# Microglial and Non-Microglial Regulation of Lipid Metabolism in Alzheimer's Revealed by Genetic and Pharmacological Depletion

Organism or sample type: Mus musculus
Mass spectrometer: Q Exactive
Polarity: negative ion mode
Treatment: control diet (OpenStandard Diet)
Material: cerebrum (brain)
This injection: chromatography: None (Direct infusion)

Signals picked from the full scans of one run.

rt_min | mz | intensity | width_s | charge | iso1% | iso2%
1.81 | 787.938 | 3.0e4 | 6 | 1 | 67 | -
1.81 | 801.937 | 2.7e4 | 8 | - | - | -
1.81 | 913.578 | 2.6e4 | 4 | - | - | -
1.81 | 852.573 | 2.5e4 | 7 | - | - | -
1.81 | 758.531 | 2.4e4 | 11 | - | - | -
1.81 | 774.527 | 2.3e4 | 5 | - | - | -
1.81 | 795.441 | 2.3e4 | 8 | - | - | -
1.81 | 793.499 | 1.8e4 | 8 | - | - | -
1.81 | 701.439 | 1.8e4 | 6 | - | - | -
1.81 | 759.977 | 3.9e4 | 10 | - | - | -
1.81 | 764.521 | 3.9e4 | 9 | - | - | -
1.81 | 600.954 | 2.9e4 | 14 | - | - | -
1.81 | 986.931 | 2.5e4 | 12 | - | - | -
1.81 | 707.944 | 2.5e4 | 4 | - | - | -
1.81 | 795.514 | 2.0e4 | 6 | - | - | -
1.82 | 772.526 | 5.3e4 | 5 | - | - | -
1.82 | 620.919 | 4.7e4 | 9 | - | - | -
1.82 | 792.542 | 4.2e4 | 9 | - | - | -
1.82 | 656.941 | 3.9e4 | 16 | - | - | -
1.82 | 754.573 | 3.1e4 | 6 | - | - | -
1.82 | 924.933 | 2.9e4 | 7 | - | - | -
1.82 | 876.585 | 2.9e4 | 17 | - | - | -
1.82 | 741.942 | 2.8e4 | 6 | - | - | -
1.82 | 909.424 | 2.8e4 | 18 | - | - | -
1.82 | 916.921 | 2.8e4 | 10 | - | - | -
1.82 | 864.983 | 2.7e4 | 6 | - | - | -
1.82 | 607.951 | 2.6e4 | 5 | - | - | -
1.82 | 649.952 | 2.6e4 | 13 | - | - | -
1.82 | 974.829 | 2.5e4 | 4 | - | - | -
1.82 | 664.426 | 2.4e4 | 5 | - | - | -
1.82 | 802.956 | 2.4e4 | 4 | - | - | -
1.82 | 948.838 | 2.2e4 | 10 | - | - | -
1.82 | 771.978 | 2.1e4 | 3 | - | - | -
1.82 | 975.782 | 2.1e4 | 3 | - | - | -
1.83 | 748.484 | 5.6e4 | 8 | - | - | -
1.83 | 713.492 | 5.2e4 | 12 | 2 | 71 | -
1.83 | 786.936 | 4.7e4 | 6 | 2 | 62 | -
1.83 | 842.588 | 4.6e4 | 9 | - | - | -
1.83 | 728.558 | 4.5e4 | 5 | - | - | -
1.83 | 784.483 | 4.0e4 | 5 | - | - | -
